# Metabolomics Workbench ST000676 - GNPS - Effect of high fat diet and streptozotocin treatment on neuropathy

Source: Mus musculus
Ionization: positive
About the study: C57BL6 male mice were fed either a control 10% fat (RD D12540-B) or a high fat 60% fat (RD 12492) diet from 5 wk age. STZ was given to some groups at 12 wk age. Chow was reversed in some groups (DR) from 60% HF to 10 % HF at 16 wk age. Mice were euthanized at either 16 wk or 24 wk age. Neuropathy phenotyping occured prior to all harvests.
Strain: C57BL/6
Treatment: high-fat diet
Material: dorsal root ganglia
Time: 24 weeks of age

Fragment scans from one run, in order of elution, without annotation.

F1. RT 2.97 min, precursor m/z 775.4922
256.295,0.03 257.302,0.02 291.240,0.03 413.254,0.02 609.233,0.03 646.302,0.05 715.333,0.04 715.445,0.03 715.475,0.05 741.380,0.02 764.524,0.02 766.984,0.60 767.041,0.04 767.504,0.14 775.501,1.00

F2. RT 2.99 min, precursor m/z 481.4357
59.062,0.70 167.056,0.42 167.998,1.00 169.006,0.21 224.070,0.24 256.296,0.94 256.315,0.22 282.038,0.20 314.226,0.36 347.222,0.66 356.075,0.23 372.107,0.31 399.259,0.16 421.301,0.67 446.109,0.77 463.239,0.17 463.381,0.17 464.383,0.44

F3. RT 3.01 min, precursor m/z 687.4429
221.172,0.04 256.302,0.03 291.229,0.04 296.320,0.04 335.264,0.03 392.288,0.04 409.306,0.06 615.855,0.06 678.931,0.92 679.424,0.04 679.445,0.06 687.441,1.00

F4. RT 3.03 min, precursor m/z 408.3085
81.021,0.10 149.023,0.28 164.107,0.07 192.136,0.07 195.119,0.06 220.169,0.09 221.173,0.39 222.189,0.06 249.169,0.09 250.176,0.69 251.038,0.06 266.173,0.37 279.161,0.08 362.304,0.29 391.285,0.41 391.337,0.16 406.290,0.17 408.307,1.00

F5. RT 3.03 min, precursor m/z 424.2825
88.111,0.04 140.141,0.08 222.116,0.03 222.124,0.03 237.145,0.25 239.142,0.08 265.142,0.04 266.141,0.04 266.157,0.03 315.248,0.04 323.226,0.05 351.342,0.05 406.371,0.04 406.424,0.06 407.341,0.13 407.370,0.04 422.261,0.11 424.280,1.00

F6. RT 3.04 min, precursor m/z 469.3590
59.065,0.11 89.062,0.04 133.087,0.08 163.147,0.05 177.111,0.04 214.147,0.06 221.137,0.13 256.299,0.14 257.311,0.09 340.200,0.16 382.366,0.04 408.990,0.06 409.266,0.13 409.346,0.08 452.379,0.10 460.833,0.19 460.855,0.19 469.353,1.00

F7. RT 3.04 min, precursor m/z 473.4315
59.064,0.06 88.111,0.78 195.093,0.04 231.014,0.03 257.304,0.03 282.317,0.07 295.204,0.03 301.135,0.06 473.432,1.00

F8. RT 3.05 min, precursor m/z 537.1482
59.064,0.05 175.121,0.03 207.034,0.04 223.066,0.24 256.298,0.40 257.303,0.35 266.994,0.06 281.051,0.52 282.067,0.07 354.938,0.07 355.072,0.79 371.098,1.00 414.903,0.08 519.132,0.12

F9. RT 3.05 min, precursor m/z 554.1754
207.030,0.10 223.063,0.25 267.000,0.19 281.052,0.21 297.084,0.06 341.018,0.03 355.071,0.67 371.102,1.00 519.141,0.05 537.151,0.12 554.175,0.28

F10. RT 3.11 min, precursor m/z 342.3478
59.063,0.12 301.141,1.00 324.363,0.28 325.310,0.08

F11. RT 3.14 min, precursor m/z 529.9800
57.073,0.01 58.067,0.03 140.142,0.09 417.291,0.02 417.851,0.03 473.917,0.19 474.426,0.02 528.291,0.03 529.981,1.00

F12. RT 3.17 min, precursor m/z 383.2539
135.119,0.02 301.139,0.29 309.203,0.02 309.237,0.04 323.227,0.45 325.315,0.02 365.328,0.03 366.336,0.02 383.252,1.00

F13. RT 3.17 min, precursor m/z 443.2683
309.210,1.00 323.225,0.47 341.239,0.04 383.247,0.22 443.268,1.00

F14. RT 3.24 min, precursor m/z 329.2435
59.067,0.01 62.064,0.01 98.986,0.05 107.049,0.01 135.082,0.03 174.987,0.01 175.000,0.01 176.987,0.01 189.132,0.01 251.001,0.01 253.002,0.03 269.297,0.02 270.280,0.01 311.314,0.03 311.348,0.07 312.305,0.04 312.324,0.03 329.242,1.00

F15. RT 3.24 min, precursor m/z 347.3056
59.063,0.04 71.086,0.03 83.087,0.08 101.108,0.03 107.090,0.04 123.082,0.07 123.114,0.06 161.103,0.03 253.250,0.12 271.261,0.04 273.260,0.07 277.222,0.03 306.262,0.04 306.287,0.13 327.288,0.05 329.238,0.03 329.298,0.55 347.302,1.00

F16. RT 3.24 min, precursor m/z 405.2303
199.113,0.06 322.198,0.04 323.230,1.00 345.217,0.14 364.252,0.15 364.287,0.03 405.232,0.75

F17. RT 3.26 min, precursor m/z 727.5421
309.210,0.13 342.371,0.05 383.252,0.06 443.267,0.17 667.515,1.00

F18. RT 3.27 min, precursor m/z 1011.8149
667.517,0.64 727.523,0.06 727.542,0.03 951.512,0.02 951.683,0.02 1011.814,1.00

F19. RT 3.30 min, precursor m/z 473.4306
59.062,0.16 88.113,1.00 283.041,0.03 305.133,0.05 361.192,0.05 413.263,0.40 413.279,0.22 413.323,0.08 414.253,0.04 417.214,0.04 455.325,0.06

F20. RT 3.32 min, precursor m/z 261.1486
98.977,1.00 99.979,0.29 100.968,0.08 121.099,0.12 133.087,0.13 135.080,0.12 140.000,0.19 141.005,0.16 142.035,0.10 146.105,0.08 158.996,0.25 159.031,0.13 159.997,0.26 160.036,0.13 201.080,0.09 244.116,0.13 244.165,0.14 261.150,0.07

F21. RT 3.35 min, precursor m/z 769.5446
89.061,0.02 133.085,0.05 177.119,0.03 270.308,0.01 270.323,0.03 271.320,0.03 272.329,0.02 341.344,0.02 379.214,0.02 413.269,0.02 429.228,0.01 645.758,0.02 646.253,0.02 709.194,0.04 709.489,0.01 761.002,0.01 761.059,0.02 769.549,1.00

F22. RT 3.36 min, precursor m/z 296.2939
121.029,0.03 149.023,1.00 205.086,0.19 279.159,0.23 296.296,0.40

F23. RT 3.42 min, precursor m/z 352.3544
57.074,0.01 74.098,0.33 83.087,0.02 84.083,0.04 127.095,0.03 135.104,0.03 230.160,0.03 251.140,0.01 269.115,0.04 269.157,0.02 279.095,0.02 318.294,0.04 320.318,0.01 334.307,0.04 334.331,0.03 334.357,0.03 335.210,0.03 352.359,1.00

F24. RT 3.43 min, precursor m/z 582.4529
270.316,1.00 298.309,0.05 312.326,0.03 397.373,0.04 477.337,0.04 564.366,0.06 582.456,0.50

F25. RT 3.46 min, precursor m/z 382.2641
59.063,0.05 95.092,0.05 98.976,0.05 102.128,0.11 103.124,0.03 128.954,0.03 139.074,0.03 149.064,0.07 163.108,0.08 320.234,0.04 322.238,0.40 324.327,0.46 333.277,0.26 354.371,1.00 364.358,0.04 365.213,0.04 365.340,0.27 382.264,0.96

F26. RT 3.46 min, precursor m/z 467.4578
208.169,0.02 210.177,0.05 239.216,0.02 240.272,0.02 280.308,0.01 306.286,0.01 319.188,0.03 406.447,0.06 407.199,0.02 409.375,0.02 422.438,0.02 426.324,0.04 432.077,0.06 449.384,0.01 449.454,0.30 450.415,0.02 450.437,0.07 467.458,1.00

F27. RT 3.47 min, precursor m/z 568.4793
89.060,0.02 133.087,0.04 270.315,0.06 271.318,0.03 284.294,0.59 285.167,0.06 285.297,0.51 285.328,0.02 298.311,0.14 299.312,0.14 313.313,0.02 327.199,0.02 357.330,0.03 551.455,0.30 568.478,1.00

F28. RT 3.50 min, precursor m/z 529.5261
256.263,1.00 409.268,0.03 473.918,0.06

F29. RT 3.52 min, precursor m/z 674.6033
149.023,0.04 282.321,0.07 283.321,0.11 284.331,1.00 298.311,0.34 299.313,0.03 309.244,0.03 376.265,0.06 377.315,0.11 391.298,0.03 657.501,0.05 657.534,0.03 674.608,0.58

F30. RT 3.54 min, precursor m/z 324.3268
57.076,0.02 69.070,0.01 83.071,0.01 100.073,0.02 113.060,0.01 149.024,0.11 181.061,0.01 205.083,0.04 223.110,0.01 237.155,0.01 241.142,0.01 242.247,0.01 256.264,0.01 262.982,0.01 279.159,0.08 282.311,0.01 292.307,0.01 324.327,1.00
